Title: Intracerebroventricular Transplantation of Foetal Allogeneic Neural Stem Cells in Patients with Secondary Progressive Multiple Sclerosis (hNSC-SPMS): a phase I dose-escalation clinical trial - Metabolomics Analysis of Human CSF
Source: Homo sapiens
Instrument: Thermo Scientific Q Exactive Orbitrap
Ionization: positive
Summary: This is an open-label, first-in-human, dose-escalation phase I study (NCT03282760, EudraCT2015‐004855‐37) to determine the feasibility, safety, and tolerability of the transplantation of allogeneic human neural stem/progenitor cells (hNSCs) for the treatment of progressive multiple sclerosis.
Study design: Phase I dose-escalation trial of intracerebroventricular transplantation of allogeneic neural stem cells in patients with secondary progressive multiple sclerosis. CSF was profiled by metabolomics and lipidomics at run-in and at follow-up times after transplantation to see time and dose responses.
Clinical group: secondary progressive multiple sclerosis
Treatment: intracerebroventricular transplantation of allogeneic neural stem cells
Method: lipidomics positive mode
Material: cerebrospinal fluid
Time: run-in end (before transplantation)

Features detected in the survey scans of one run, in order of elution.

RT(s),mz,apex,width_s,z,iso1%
19,202.9434,1.8e6,15,-,-
19,326.9569,1.7e6,14,-,-
19,606.8802,1.3e6,12,-,-
19,688.8831,9.1e5,12,1,19
19,748.8387,7.1e5,12,-,-
19,342.9050,6.6e5,12,-,-
19,328.9539,5.8e5,14,-,-
19,184.0945,5.6e5,10,-,-
19,204.9404,5.3e5,14,-,-
19,207.1104,5.0e5,10,-,-
19,830.8415,4.6e5,12,-,-
19,140.0682,4.2e5,10,-,-
19,526.7910,4.2e5,11,-,-
19,828.8444,3.8e5,10,-,-
19,750.8357,3.3e5,11,-,-
19,520.9738,3.1e5,14,-,-
19,692.8777,3.0e5,10,-,-
19,888.7998,3.0e5,9,-,-
19,400.8895,2.9e5,12,-,-
19,438.9707,2.9e5,12,-,-
19,176.0658,2.8e5,12,-,-
19,152.0221,2.6e5,7,-,-
19,210.0501,2.6e5,12,-,-
19,552.9156,2.5e5,12,-,-
19,912.8447,2.4e5,9,-,-
19,207.0144,2.4e5,10,-,-
21,408.9599,7.0e6,14,1,9
21,214.1413,3.1e6,6,1,9
21,299.0089,3.0e6,14,1,8
21,548.9217,2.6e6,14,-,-
21,260.9278,2.4e6,14,-,-
21,630.9246,1.8e6,12,1,14
21,550.9187,1.6e6,14,-,-
21,355.0463,1.5e6,6,-,-
21,284.9931,1.4e6,7,-,-
21,712.9272,1.3e6,7,-,-
21,219.0827,9.1e5,10,-,-
21,322.0361,8.8e5,5,-,-
21,262.9251,8.8e5,14,-,-
21,714.9247,7.8e5,7,-,-
21,770.8857,7.2e5,11,-,-
21,240.0330,6.7e5,5,-,-
21,772.8831,6.3e5,11,-,-
21,326.8735,6.0e5,9,-,-
21,796.9273,5.2e5,6,-,-
21,550.8355,4.9e5,9,-,-
21,468.8325,4.9e5,14,-,-
21,284.9464,4.8e5,9,-,-
21,426.9050,4.8e5,9,-,-
21,601.0553,4.8e5,5,-,-
21,437.0494,4.6e5,5,-,-
21,176.0406,4.4e5,7,-,-
21,519.0526,4.3e5,5,-,-
21,482.8927,4.2e5,12,-,-
21,854.8862,4.2e5,10,-,-
21,852.8887,4.2e5,6,-,-
21,328.8706,4.1e5,14,-,-
21,463.0149,4.0e5,10,-,-
21,608.7938,3.7e5,12,-,-
21,448.9990,3.4e5,5,-,-
21,506.9579,3.4e5,12,-,-
21,690.7972,2.9e5,11,-,-
21,484.8900,2.9e5,12,-,-
21,340.0715,2.9e5,5,-,-
21,355.0825,2.7e5,7,-,-
21,384.8322,2.7e5,14,-,-
21,389.0404,2.5e5,11,-,-
21,564.8953,2.4e5,11,-,-
21,772.8011,2.4e5,11,-,-
21,452.9860,2.2e5,6,-,-
21,484.8639,2.2e5,10,-,-
22,490.9629,7.5e6,9,1,11
22,572.9659,4.6e6,6,1,13
22,654.9687,3.1e6,6,1,17
22,761.0158,2.3e6,6,1,18
22,277.9969,2.1e6,6,-,-
22,736.9716,2.1e6,5,1,17
22,843.0188,1.4e6,6,1,25
22,279.9939,1.3e6,6,-,-
22,490.8798,1.2e6,7,-,-
22,818.9743,1.2e6,5,-,-
22,572.8825,1.1e6,7,-,-
22,366.9494,9.3e5,9,-,-
22,794.9301,9.0e5,6,-,-
22,654.8856,8.3e5,6,-,-
22,492.8766,7.5e5,7,-,-
22,424.9080,7.2e5,9,-,-
22,842.9354,6.9e5,5,-,-
22,531.0023,6.8e5,6,-,-
22,736.8883,6.4e5,6,-,-
22,818.8915,6.0e5,5,-,-
22,574.8801,5.9e5,7,-,-
22,506.9371,5.8e5,7,-,-
22,548.8383,5.5e5,9,-,-
22,424.9333,5.5e5,7,-,-
22,925.0213,5.5e5,5,-,-
22,900.9773,5.5e5,4,-,-
22,656.8829,5.3e5,6,-,-
22,876.9331,5.0e5,6,-,-
22,630.8407,4.7e5,14,-,-
22,714.8417,4.4e5,6,-,-
22,632.8384,4.3e5,7,-,-
22,545.0179,4.3e5,7,-,-
22,794.8475,4.2e5,5,-,-
22,588.9396,4.1e5,6,-,-
22,712.8441,4.1e5,6,-,-
22,796.8453,4.0e5,5,-,-
22,534.9890,4.0e5,6,-,-
22,820.8891,4.0e5,4,-,-
22,900.8950,4.0e5,4,-,-
22,878.9313,3.9e5,5,-,-
22,613.0058,3.8e5,5,-,-
22,820.9726,3.7e5,4,-,-
22,924.9391,3.5e5,5,-,-
22,738.8864,3.4e5,6,-,-
22,1007.0245,3.1e5,5,-,-
22,319.0233,3.0e5,5,-,-
22,762.9318,2.8e5,5,-,-
22,627.0207,2.5e5,4,-,-
22,876.8494,2.5e5,5,-,-
22,878.8475,2.2e5,5,-,-
23,268.9981,7.5e7,7,1,7
23,186.9952,2.8e7,9,1,4
23,433.0042,2.2e7,7,1,11
23,515.0073,1.7e7,7,1,14
23,292.9592,1.0e7,7,1,5
23,351.0012,8.1e6,7,1,8
23,597.0101,7.9e6,7,1,15
23,226.9877,6.5e6,9,1,5
23,284.9721,4.8e6,9,1,6
23,679.0129,4.3e6,6,1,18
23,456.9653,3.8e6,6,1,10
23,538.9684,3.4e6,6,1,12
23,374.9623,3.1e6,6,1,7
23,620.9712,2.4e6,6,1,16
23,514.9243,2.3e6,6,1,10
23,596.9270,1.9e6,6,1,13
23,313.0243,1.8e6,9,-,-
23,448.9780,1.6e6,7,-,-
23,702.9740,1.6e6,6,1,16
23,350.9180,1.5e6,7,-,-
23,202.9691,1.4e6,9,-,-
23,390.9935,1.3e6,7,-,-
23,678.9300,1.3e6,6,-,-
23,559.0335,1.2e6,7,1,15
23,530.9813,1.2e6,7,-,-
23,559.1310,9.5e5,24,1,45
23,784.9767,9.1e5,6,1,21
23,760.9330,9.0e5,6,-,-
23,448.9528,8.6e5,7,-,-
23,477.0306,8.2e5,7,-,-
23,366.9751,8.1e5,9,-,-
23,308.9332,7.9e5,6,-,-
23,308.9907,7.6e5,7,-,-
23,472.9968,7.3e5,7,-,-
23,144.9847,6.8e5,10,-,-
23,641.0362,6.3e5,6,-,-
23,434.9177,5.8e5,7,-,-
23,242.9617,5.3e5,7,-,-
23,270.9119,5.3e5,9,-,-
23,410.8735,5.3e5,7,-,-
23,612.9838,4.8e5,6,-,-
23,352.9148,4.7e5,7,-,-
23,866.9797,4.6e5,6,-,-
23,472.9135,4.5e5,6,-,-
23,680.9277,4.3e5,5,-,-
23,146.0188,4.2e5,10,-,-
23,723.0389,4.0e5,7,-,-
23,620.8882,3.6e5,5,-,-
23,472.9394,3.4e5,5,-,-
23,554.9168,3.3e5,6,-,-
23,368.9463,3.2e5,15,-,-
23,694.9836,3.1e5,5,-,-
23,702.8910,3.1e5,5,-,-
23,554.9420,2.9e5,5,-,-
23,633.1496,2.9e5,24,1,51
23,450.9490,2.8e5,6,-,-
23,530.8982,2.7e5,5,-,-
23,616.9920,2.5e5,5,-,-
23,418.9884,2.5e5,5,-,-
23,231.6638,2.5e5,6,-,-
23,508.9347,2.4e5,6,-,-
23,530.8727,2.4e5,5,-,-
23,670.9402,2.3e5,5,-,-
23,254.9826,2.2e5,7,-,-
24,128.9534,3.1e6,9,-,-
24,398.2410,2.3e6,5,1,20
24,250.9488,1.2e6,6,-,-
24,339.0539,9.4e5,5,-,-
24,332.9517,8.1e5,6,-,-
24,316.9204,7.3e5,5,-,-
24,144.9273,6.8e5,7,-,-
24,414.9547,6.2e5,6,-,-
24,496.9577,5.8e5,6,-,-
24,414.2148,5.7e5,5,-,-
24,308.9075,5.1e5,6,-,-
24,390.9103,5.0e5,6,-,-
24,398.9234,4.6e5,5,-,-
24,480.9266,4.5e5,5,-,-
24,562.9293,4.4e5,5,-,-
